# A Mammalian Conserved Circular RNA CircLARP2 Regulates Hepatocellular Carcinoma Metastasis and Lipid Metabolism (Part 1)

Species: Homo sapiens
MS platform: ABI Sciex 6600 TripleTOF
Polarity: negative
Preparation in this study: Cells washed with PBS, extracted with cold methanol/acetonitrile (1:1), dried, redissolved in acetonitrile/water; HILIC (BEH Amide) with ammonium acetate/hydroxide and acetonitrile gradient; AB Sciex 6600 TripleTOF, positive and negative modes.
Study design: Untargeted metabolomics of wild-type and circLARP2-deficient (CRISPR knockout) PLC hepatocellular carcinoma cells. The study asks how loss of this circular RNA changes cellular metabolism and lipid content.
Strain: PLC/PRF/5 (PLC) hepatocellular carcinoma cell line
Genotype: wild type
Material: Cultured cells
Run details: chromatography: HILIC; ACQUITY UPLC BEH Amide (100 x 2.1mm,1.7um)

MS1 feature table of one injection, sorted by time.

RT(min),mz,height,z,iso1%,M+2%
11.16,196.011,1.1e3,-,-,-
11.17,219.175,1.5e3,-,-,-
11.18,121.029,6.9e3,1,12,-
11.19,166.049,1.2e3,-,-,-
11.20,158.126,2.2e3,-,-,-
11.20,220.148,1.9e3,-,-,-
11.20,152.038,1.3e3,-,-,-
11.21,171.139,8.8e3,1,12,-
11.21,233.158,3.1e3,-,-,-
11.21,96.960,2.8e3,-,-,-
11.21,141.924,1.6e3,-,-,-
11.21,231.942,1.3e3,-,-,-
11.22,227.202,1.1e3,-,-,-
11.23,250.145,2.1e3,-,-,-
11.23,255.233,4.3e3,-,-,-
11.23,152.035,1.7e3,-,-,-
11.24,213.186,1.2e3,-,-,-
11.25,233.154,3.5e3,-,-,-
11.25,265.146,2.4e3,-,-,-
11.25,158.128,1.7e3,-,-,-
11.25,232.924,1.0e3,-,-,-
11.25,172.961,1.0e3,-,-,-
11.25,149.023,1.0e3,-,-,-
11.26,141.922,1.4e3,-,-,-
11.26,136.937,1.2e3,-,-,-
11.26,119.017,1.2e3,-,-,-
11.26,231.941,1.3e3,-,-,-
11.27,166.051,1.1e3,-,-,-
11.27,172.142,1.1e3,-,-,-
11.27,152.034,1.4e3,-,-,-
11.28,227.201,1.4e3,-,-,-
11.29,248.971,3.1e3,-,-,-
11.29,227.205,1.4e3,-,-,-
11.29,134.897,1.1e3,-,-,-
11.30,172.958,1.7e3,-,-,-
11.30,141.924,1.5e3,-,-,-
11.30,196.011,1.2e3,-,-,-
11.30,87.009,1.2e3,-,-,-
11.30,119.947,1.1e3,-,-,-
11.30,171.139,8.1e3,-,-,-
11.30,135.970,3.1e3,1,5,5
11.30,180.034,5.0e3,-,-,-
11.31,233.152,2.9e3,-,-,-
11.31,283.263,2.8e3,-,-,-
11.31,265.150,2.2e3,1,17,9
11.31,129.092,1.8e3,-,-,-
11.31,223.029,1.2e3,1,26,-
11.31,143.108,5.0e3,-,-,-
11.31,233.156,3.1e3,-,-,-
11.31,134.893,1.3e3,-,-,-
11.32,154.948,2.1e3,-,-,-
11.32,250.143,1.8e3,-,-,-
11.33,143.110,3.9e3,1,16,-
11.33,185.155,3.1e3,-,-,-
11.33,183.005,1.8e3,-,-,-
11.33,149.026,1.1e3,-,-,-
11.33,149.023,1.3e3,-,-,-
11.33,219.176,1.8e3,-,-,-
11.34,114.935,1.6e3,-,-,-
11.35,141.016,1.4e3,-,-,-
11.36,135.971,3.4e3,-,-,-
11.36,248.970,2.6e3,-,-,-
11.36,220.146,1.7e3,-,-,-
11.37,166.013,1.7e3,-,-,-
11.37,158.126,2.1e3,1,7,-
11.38,250.148,1.9e3,-,-,-
11.38,219.172,1.5e3,-,-,-
11.39,196.010,1.5e3,-,-,-
11.39,227.204,1.2e3,-,-,-
11.39,166.017,1.0e3,-,-,-
11.39,213.184,1.6e3,-,-,-
11.39,119.948,1.0e3,-,-,-
11.40,234.158,1.1e3,-,-,-
11.41,185.155,3.4e3,-,-,-
11.41,134.897,1.0e3,-,-,-
11.42,199.170,3.1e3,-,-,-
11.43,213.189,1.0e3,-,-,-
11.43,114.935,1.8e3,-,-,-
11.44,250.143,1.9e3,-,-,-
11.44,231.944,1.7e3,-,-,-
11.44,73.030,7.3e3,-,-,-
11.44,248.973,3.2e3,-,-,-
11.45,137.024,1.1e3,-,-,-
11.45,134.894,1.1e3,-,-,-
11.46,219.175,1.9e3,-,-,-
11.47,135.971,3.5e3,-,-,-
11.47,135.046,1.1e3,-,-,-
11.48,227.204,1.1e3,1,26,-
11.48,166.051,1.2e3,-,-,-
11.48,172.957,1.5e3,-,-,-
11.50,158.128,1.6e3,1,12,-
11.51,158.126,1.9e3,-,-,-
11.51,219.177,1.2e3,-,-,-
11.51,180.034,4.7e3,-,-,-
11.52,233.156,3.4e3,1,21,-
11.52,283.265,2.7e3,-,-,-
11.52,220.147,2.0e3,-,-,-
11.52,172.956,1.3e3,1,17,-
11.52,134.894,1.3e3,-,-,-
11.52,183.139,2.9e3,-,-,-
11.52,223.027,1.3e3,-,-,-
11.53,227.202,1.4e3,-,-,-
11.54,219.173,1.3e3,-,-,-
11.54,196.014,1.5e3,-,-,-
11.55,255.233,3.6e3,-,-,-
11.55,152.035,1.7e3,-,-,-
11.55,219.176,1.6e3,-,-,-
11.55,213.186,1.1e3,-,-,-
11.56,248.972,3.0e3,-,-,-
11.56,134.897,1.3e3,-,-,-
11.57,172.142,1.6e3,-,-,-
11.58,138.019,2.9e3,-,-,-
11.58,265.148,2.6e3,-,-,-
11.58,231.942,1.9e3,-,-,-
11.58,250.146,1.6e3,-,-,-
11.58,154.947,2.8e3,-,-,-
11.58,134.892,1.3e3,-,-,-
11.59,121.028,5.0e3,-,-,-
11.60,172.958,2.1e3,-,-,-
11.60,166.014,1.3e3,-,-,-
11.60,213.183,1.1e3,-,-,-
11.60,199.171,2.7e3,-,-,-
11.60,114.938,1.6e3,-,-,-
11.60,119.946,1.1e3,-,-,-
11.61,135.044,1.2e3,-,-,-
11.61,180.033,4.6e3,-,-,-
11.61,231.945,1.7e3,-,-,-
11.61,232.923,1.5e3,-,-,-
11.63,199.169,2.9e3,-,-,-
11.63,158.125,1.9e3,-,-,-
11.63,166.050,1.1e3,-,-,-
11.64,114.934,1.4e3,-,-,-
11.64,241.216,1.1e3,-,-,-
11.64,283.263,2.7e3,-,-,-
11.66,138.020,2.9e3,-,-,-
11.66,239.126,1.0e3,-,-,-
11.67,227.202,1.2e3,1,24,-
11.68,129.094,1.2e3,-,-,-
11.68,183.138,2.2e3,-,-,-
11.70,185.155,2.9e3,-,-,-
11.70,158.128,1.8e3,-,-,-
11.71,141.017,2.3e3,-,-,-
11.71,96.960,2.7e3,-,-,-
11.71,141.923,1.9e3,-,-,-
11.71,250.146,1.7e3,-,-,-
11.74,223.025,1.7e3,-,-,-
11.74,149.025,1.2e3,-,-,-
11.74,250.142,1.6e3,1,22,-
11.75,232.925,1.8e3,-,-,-
11.75,134.895,1.6e3,1,10,36
11.75,172.140,1.4e3,-,-,-
11.76,250.144,2.0e3,-,-,-
11.77,152.036,1.5e3,-,-,-
11.77,213.184,1.2e3,-,-,-
11.78,231.944,2.0e3,-,-,-
11.80,265.148,2.2e3,1,15,-
11.80,141.017,2.9e3,-,-,-
11.80,119.947,1.4e3,-,-,-
11.81,158.126,1.8e3,1,10,-
11.81,166.050,1.1e3,-,-,-
11.82,183.137,2.3e3,-,-,-
11.82,138.020,2.9e3,-,-,-
11.82,232.923,1.7e3,-,-,-
11.82,135.044,1.1e3,-,-,-
11.83,119.949,1.4e3,-,-,-
11.83,196.013,1.1e3,-,-,-
11.83,223.030,1.4e3,-,-,-
11.83,256.234,1.1e3,-,-,-
11.83,185.154,3.3e3,-,-,-
11.84,117.930,1.5e3,-,-,-
11.84,114.938,1.0e3,-,-,-
11.84,180.033,3.9e3,-,-,-
11.85,183.008,1.4e3,-,-,-
11.85,227.201,1.2e3,-,-,-
11.86,232.928,1.1e3,-,-,-
11.86,255.231,3.1e3,-,-,-
11.87,213.188,1.1e3,1,13,-
11.87,166.015,1.1e3,-,-,-
11.88,134.893,1.4e3,-,-,-
11.92,180.035,3.9e3,-,-,-
11.92,255.235,2.9e3,-,-,-
11.92,154.951,2.0e3,-,-,-
11.93,199.171,2.3e3,-,-,-
11.95,115.078,1.0e3,-,-,-
11.95,227.204,1.1e3,-,-,-
11.96,158.128,1.9e3,-,-,-
11.96,219.174,1.4e3,-,-,-
